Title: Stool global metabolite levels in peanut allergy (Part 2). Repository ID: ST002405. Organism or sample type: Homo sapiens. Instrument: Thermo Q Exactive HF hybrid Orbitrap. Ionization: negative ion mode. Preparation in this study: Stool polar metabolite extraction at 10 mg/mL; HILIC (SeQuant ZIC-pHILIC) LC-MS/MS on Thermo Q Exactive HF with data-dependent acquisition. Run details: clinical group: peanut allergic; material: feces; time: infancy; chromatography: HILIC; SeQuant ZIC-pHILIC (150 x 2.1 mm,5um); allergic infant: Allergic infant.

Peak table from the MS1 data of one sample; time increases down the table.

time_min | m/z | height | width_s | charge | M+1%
25.99 | 101.980 | 4.3e4 | 19 | - | -
26.03 | 140.965 | 4.4e4 | 18 | - | -
26.05 | 89.008 | 8.0e4 | 6 | - | -
26.07 | 397.859 | 5.9e4 | 120 | - | -
26.11 | 89.009 | 7.3e4 | 7 | - | -
26.11 | 95.979 | 6.2e4 | 14 | - | -
26.11 | 91.039 | 6.1e4 | 13 | - | -
26.11 | 100.967 | 5.5e4 | 8 | - | -
26.11 | 101.023 | 4.5e4 | 12 | - | -
26.16 | 89.039 | 8.9e4 | 17 | - | -
26.18 | 101.060 | 6.2e4 | 22 | - | -
26.22 | 89.038 | 8.1e4 | 5 | - | -
26.22 | 101.003 | 7.6e4 | 5 | - | -
26.22 | 105.935 | 4.3e4 | 13 | - | -
26.25 | 367.882 | 1.1e5 | 43 | - | -
26.25 | 140.965 | 5.1e4 | 57 | - | -
26.25 | 165.040 | 4.7e4 | 110 | - | -
26.27 | 89.009 | 7.4e4 | 5 | - | -
26.27 | 100.967 | 6.6e4 | 15 | - | -
26.27 | 96.987 | 6.0e4 | 14 | - | -
26.27 | 145.983 | 4.4e4 | 11 | - | -
26.29 | 129.055 | 5.7e4 | 135 | - | -
26.33 | 101.980 | 6.0e4 | 49 | - | -
26.33 | 117.018 | 4.8e4 | 34 | - | -
26.33 | 378.886 | 4.1e4 | 42 | - | -
26.35 | 89.008 | 8.4e4 | 14 | - | -
26.35 | 91.039 | 7.7e4 | 115 | - | -
26.35 | 100.966 | 7.6e4 | 15 | - | -
26.35 | 824.724 | 5.1e4 | 31 | - | -
26.35 | 105.935 | 4.7e4 | 13 | - | -
26.37 | 334.896 | 1.9e5 | 108 | 1 | 4
26.37 | 347.885 | 1.6e5 | 46 | - | -
26.37 | 140.977 | 1.2e5 | 29 | - | -
26.37 | 84.990 | 9.3e4 | 42 | - | -
26.37 | 612.796 | 7.4e4 | 54 | - | -
26.37 | 95.979 | 7.1e4 | 97 | - | -
26.37 | 89.038 | 6.3e4 | 6 | - | -
26.37 | 484.850 | 4.9e4 | 38 | - | -
26.39 | 294.904 | 3.0e5 | 112 | - | -
26.39 | 206.949 | 8.0e4 | 49 | - | -
26.39 | 506.832 | 6.7e4 | 91 | - | -
26.39 | 440.860 | 6.5e4 | 80 | - | -
26.41 | 272.922 | 9.3e4 | 108 | - | -
26.41 | 93.018 | 4.9e4 | 26 | - | -
26.41 | 450.841 | 4.3e4 | 108 | - | -
26.46 | 92.033 | 4.5e4 | 32 | - | -
26.52 | 111.019 | 4.7e4 | 39 | - | -
26.54 | 89.008 | 8.2e4 | 9 | - | -
26.56 | 101.023 | 5.0e4 | 11 | - | -
26.60 | 105.935 | 4.2e4 | 28 | - | -
26.63 | 101.060 | 7.1e4 | 64 | - | -
26.65 | 89.038 | 7.9e4 | 13 | - | -
26.65 | 101.003 | 4.8e4 | 9 | - | -
26.67 | 101.023 | 4.4e4 | 15 | - | -
26.67 | 93.018 | 4.2e4 | 8 | - | -
26.75 | 89.008 | 8.4e4 | 17 | - | -
26.75 | 129.055 | 5.2e4 | 47 | - | -
26.80 | 89.038 | 5.8e4 | 8 | - | -
26.89 | 93.000 | 9.2e4 | 153 | - | -
26.91 | 166.054 | 8.3e4 | 113 | 1 | 3
26.91 | 134.960 | 7.7e4 | 50 | - | -
26.98 | 89.038 | 4.5e4 | 9 | - | -
27.02 | 93.018 | 5.2e4 | 12 | - | -
27.07 | 101.060 | 5.7e4 | 10 | - | -
27.11 | 117.019 | 4.3e4 | 13 | - | -
27.20 | 134.960 | 7.4e4 | 27 | - | -
27.20 | 310.878 | 4.1e4 | 13 | - | -
27.22 | 92.021 | 8.0e4 | 77 | - | -
27.22 | 89.038 | 6.7e4 | 13 | - | -
27.26 | 204.913 | 2.5e5 | 19 | - | -
27.26 | 88.039 | 8.3e4 | 96 | - | -
27.26 | 244.905 | 6.0e4 | 13 | - | -
27.26 | 101.023 | 5.7e4 | 45 | - | -
27.33 | 74.990 | 7.8e4 | 179 | - | -
27.35 | 116.935 | 5.9e4 | 12 | - | -
27.39 | 260.880 | 6.2e4 | 72 | - | -
27.39 | 117.018 | 4.4e4 | 10 | - | -
27.44 | 129.055 | 5.4e4 | 44 | - | -
27.44 | 156.913 | 4.4e4 | 6 | - | -
27.46 | 93.000 | 7.3e4 | 19 | - | -
27.46 | 74.967 | 4.6e4 | 8 | - | -
27.49 | 165.055 | 6.4e4 | 126 | - | -
27.49 | 111.019 | 4.1e4 | 15 | - | -
27.51 | 160.985 | 1.4e5 | 6 | - | -
27.54 | 89.008 | 9.5e4 | 8 | - | -
27.54 | 161.944 | 6.3e4 | 17 | - | -
27.58 | 117.962 | 7.4e4 | 27 | - | -
27.58 | 101.060 | 6.5e4 | 35 | - | -
27.58 | 123.980 | 5.3e4 | 19 | - | -
27.58 | 117.954 | 4.3e4 | 21 | - | -
27.60 | 116.981 | 1.8e5 | 13 | - | -
27.60 | 160.911 | 1.7e5 | 12 | - | -
27.60 | 156.939 | 9.1e4 | 44 | - | -
27.60 | 140.004 | 6.3e4 | 18 | - | -
27.60 | 198.954 | 5.6e4 | 20 | - | -
27.62 | 74.967 | 8.6e4 | 13 | - | -
27.62 | 118.963 | 6.9e4 | 22 | - | -
27.62 | 244.911 | 4.6e4 | 20 | - | -
27.62 | 98.966 | 4.1e4 | 27 | - | -
27.64 | 123.980 | 9.3e4 | 13 | - | -
27.66 | 360.862 | 2.9e5 | 24 | 1 | 4
27.66 | 177.931 | 2.6e5 | 25 | - | -
27.66 | 276.853 | 2.2e5 | 25 | - | -
27.66 | 100.964 | 2.0e5 | 27 | - | -
27.66 | 374.773 | 1.9e5 | 19 | - | -
27.66 | 182.910 | 1.5e5 | 24 | - | -
27.66 | 222.885 | 1.5e5 | 34 | - | -
27.66 | 420.800 | 1.3e5 | 26 | - | -
27.66 | 536.730 | 1.0e5 | 19 | - | -
27.66 | 382.844 | 9.1e4 | 25 | - | -
27.66 | 218.914 | 7.9e4 | 24 | - | -
27.66 | 322.841 | 7.0e4 | 22 | - | -
27.66 | 474.729 | 6.9e4 | 19 | - | -
27.66 | 134.960 | 5.7e4 | 15 | - | -
27.66 | 512.686 | 5.6e4 | 15 | - | -
27.66 | 538.728 | 5.6e4 | 11 | - | -
27.66 | 520.756 | 5.2e4 | 17 | - | -
27.66 | 256.870 | 4.3e4 | 23 | - | -
27.66 | 674.643 | 4.1e4 | 5 | - | -
27.68 | 242.895 | 2.6e5 | 24 | - | -
27.68 | 254.863 | 1.1e5 | 31 | - | -
27.68 | 90.027 | 1.1e5 | 16 | - | -
27.68 | 74.967 | 8.5e4 | 13 | - | -
27.68 | 118.963 | 8.2e4 | 20 | - | -
27.68 | 116.935 | 7.9e4 | 13 | - | -
27.68 | 184.929 | 5.8e4 | 23 | - | -
27.68 | 96.002 | 5.5e4 | 30 | - | -
27.68 | 430.740 | 5.0e4 | 18 | - | -
27.68 | 236.926 | 4.8e4 | 13 | - | -
27.68 | 183.965 | 4.8e4 | 13 | - | -
27.68 | 598.730 | 4.4e4 | 5 | - | -
27.68 | 105.935 | 4.2e4 | 24 | - | -
27.70 | 320.843 | 2.8e5 | 32 | - | -
27.70 | 144.954 | 2.2e5 | 30 | - | -
27.70 | 438.772 | 1.3e5 | 19 | - | -
27.70 | 358.799 | 1.2e5 | 28 | - | -
27.70 | 294.826 | 8.1e4 | 20 | - | -
27.70 | 172.925 | 5.2e4 | 14 | - | -
27.70 | 179.929 | 4.4e4 | 15 | - | -
27.70 | 278.852 | 4.4e4 | 22 | - | -
27.73 | 119.001 | 2.3e5 | 27 | - | -
27.73 | 282.887 | 1.7e5 | 33 | - | -
27.73 | 244.931 | 8.7e4 | 41 | - | -
27.73 | 89.008 | 8.5e4 | 44 | - | -
27.73 | 498.774 | 8.2e4 | 22 | - | -
27.73 | 139.944 | 7.4e4 | 7 | - | -
27.73 | 237.864 | 7.4e4 | 23 | - | -
27.73 | 198.853 | 6.3e4 | 23 | - | -
27.73 | 376.771 | 5.4e4 | 20 | - | -
27.73 | 111.019 | 5.2e4 | 20 | - | -
27.75 | 400.815 | 1.2e5 | 19 | - | -
27.75 | 159.965 | 7.6e4 | 20 | 2 | 35
27.75 | 156.951 | 5.7e4 | 11 | - | -
27.75 | 115.975 | 5.6e4 | 19 | - | -
27.75 | 129.055 | 5.2e4 | 18 | - | -
27.75 | 174.985 | 5.0e4 | 90 | - | -
27.75 | 140.939 | 4.8e4 | 22 | - | -
27.75 | 96.976 | 4.5e4 | 24 | - | -
27.75 | 115.039 | 4.5e4 | 9 | - | -
27.77 | 254.872 | 2.0e5 | 20 | - | -
27.77 | 162.953 | 1.6e5 | 29 | - | -
27.77 | 130.087 | 1.5e5 | 176 | - | -
27.77 | 117.962 | 9.6e4 | 17 | - | -
27.79 | 200.941 | 2.0e5 | 40 | - | -
27.79 | 97.983 | 1.3e5 | 28 | - | -
27.79 | 171.138 | 7.5e4 | 65 | - | -
27.79 | 101.023 | 6.7e4 | 28 | - | -
27.79 | 636.686 | 5.5e4 | 15 | - | -
27.79 | 111.019 | 4.7e4 | 6 | - | -
27.79 | 117.954 | 4.6e4 | 20 | - | -
27.79 | 238.885 | 4.2e4 | 20 | - | -
27.81 | 160.986 | 2.2e5 | 20 | - | -
27.81 | 116.982 | 2.1e5 | 20 | - | -
27.81 | 116.936 | 1.9e5 | 22 | - | -
27.81 | 140.005 | 7.5e4 | 24 | - | -
27.81 | 198.956 | 7.2e4 | 19 | - | -
27.81 | 183.965 | 4.8e4 | 33 | - | -
27.81 | 236.928 | 4.5e4 | 19 | - | -
27.81 | 166.936 | 4.4e4 | 12 | - | -
27.81 | 337.821 | 4.3e4 | 19 | - | -
27.83 | 172.916 | 2.6e5 | 44 | - | -
27.83 | 89.038 | 9.4e4 | 11 | - | -
27.83 | 92.021 | 7.2e4 | 20 | - | -
27.83 | 184.929 | 6.5e4 | 30 | - | -
27.83 | 93.018 | 5.1e4 | 12 | - | -
27.83 | 165.040 | 4.9e4 | 90 | - | -
27.83 | 161.957 | 4.4e4 | 36 | - | -
27.85 | 161.944 | 7.3e4 | 22 | - | -
27.87 | 160.984 | 1.1e5 | 7 | - | -
27.87 | 89.008 | 9.7e4 | 20 | - | -
27.87 | 95.968 | 4.1e4 | 11 | - | -
27.89 | 96.969 | 1.8e5 | 16 | - | -
27.89 | 134.960 | 5.8e4 | 11 | - | -
27.91 | 159.965 | 4.9e4 | 7 | - | -
27.91 | 91.037 | 4.7e4 | 36 | - | -
27.93 | 160.912 | 1.2e5 | 9 | - | -
27.95 | 89.008 | 8.9e4 | 16 | - | -
27.95 | 87.008 | 5.1e4 | 32 | - | -
27.95 | 176.071 | 4.3e4 | 34 | - | -
27.97 | 89.039 | 9.3e4 | 26 | - | -
27.97 | 95.979 | 5.9e4 | 19 | - | -
27.99 | 93.034 | 2.3e5 | 24 | - | -
27.99 | 129.055 | 5.6e4 | 26 | - | -
27.99 | 97.983 | 5.5e4 | 12 | - | -
28.01 | 101.023 | 5.4e4 | 15 | - | -
28.03 | 140.978 | 4.9e4 | 8 | - | -
28.15 | 101.060 | 6.1e4 | 41 | - | -
28.17 | 166.957 | 6.8e4 | 19 | - | -
28.17 | 93.018 | 4.1e4 | 24 | - | -
28.19 | 162.939 | 5.6e4 | 41 | - | -
28.19 | 101.023 | 4.5e4 | 23 | - | -
28.26 | 89.039 | 6.7e4 | 5 | - | -
28.28 | 91.039 | 6.6e4 | 18 | - | -
28.28 | 118.957 | 5.1e4 | 5 | - | -
28.32 | 93.018 | 4.1e4 | 10 | - | -
28.39 | 244.905 | 5.6e4 | 30 | - | -
28.39 | 129.055 | 4.1e4 | 16 | - | -
28.41 | 89.008 | 7.5e4 | 17 | - | -
28.45 | 93.018 | 4.9e4 | 11 | - | -
28.50 | 101.060 | 6.4e4 | 20 | - | -
28.52 | 122.967 | 1.5e5 | 21 | - | -
28.52 | 74.993 | 1.0e5 | 71 | - | -
28.52 | 171.139 | 4.9e4 | 25 | - | -
28.54 | 129.055 | 4.6e4 | 27 | - | -
28.56 | 91.039 | 7.2e4 | 12 | - | -
28.63 | 134.960 | 9.3e4 | 52 | - | -
28.63 | 101.023 | 5.3e4 | 17 | - | -
28.65 | 89.008 | 8.5e4 | 12 | - | -
28.69 | 91.039 | 8.2e4 | 8 | - | -
28.78 | 89.038 | 6.3e4 | 8 | - | -
28.80 | 91.039 | 8.7e4 | 17 | - | -
28.80 | 89.008 | 8.7e4 | 5 | - | -
28.87 | 89.009 | 6.8e4 | 8 | - | -
28.89 | 93.018 | 4.6e4 | 14 | - | -
28.91 | 89.039 | 7.3e4 | 8 | - | -
28.91 | 117.018 | 4.2e4 | 16 | - | -
28.98 | 89.038 | 8.4e4 | 14 | - | -
29.02 | 89.008 | 8.3e4 | 10 | - | -
29.02 | 101.023 | 5.0e4 | 21 | - | -
29.15 | 91.039 | 7.4e4 | 17 | - | -
29.15 | 129.055 | 4.6e4 | 32 | - | -
29.19 | 143.107 | 1.6e5 | 51 | 1 | 3
29.21 | 74.993 | 1.1e5 | 17 | 1 | 9
29.24 | 89.038 | 8.5e4 | 6 | - | -
29.32 | 120.972 | 4.5e4 | 15 | - | -
29.37 | 89.039 | 8.6e4 | 24 | - | -
29.44 | 93.018 | 4.7e4 | 9 | - | -
29.51 | 171.139 | 6.3e4 | 59 | - | -
29.51 | 140.965 | 4.9e4 | 62 | - | -
29.57 | 89.039 | 8.5e4 | 16 | - | -
29.59 | 93.018 | 4.3e4 | 8 | - | -
29.64 | 89.008 | 8.5e4 | 21 | - | -
29.66 | 74.993 | 9.7e4 | 16 | - | -
29.70 | 101.023 | 4.5e4 | 29 | - | -
29.83 | 89.038 | 8.5e4 | 20 | - | -
29.86 | 129.055 | 4.9e4 | 12 | - | -
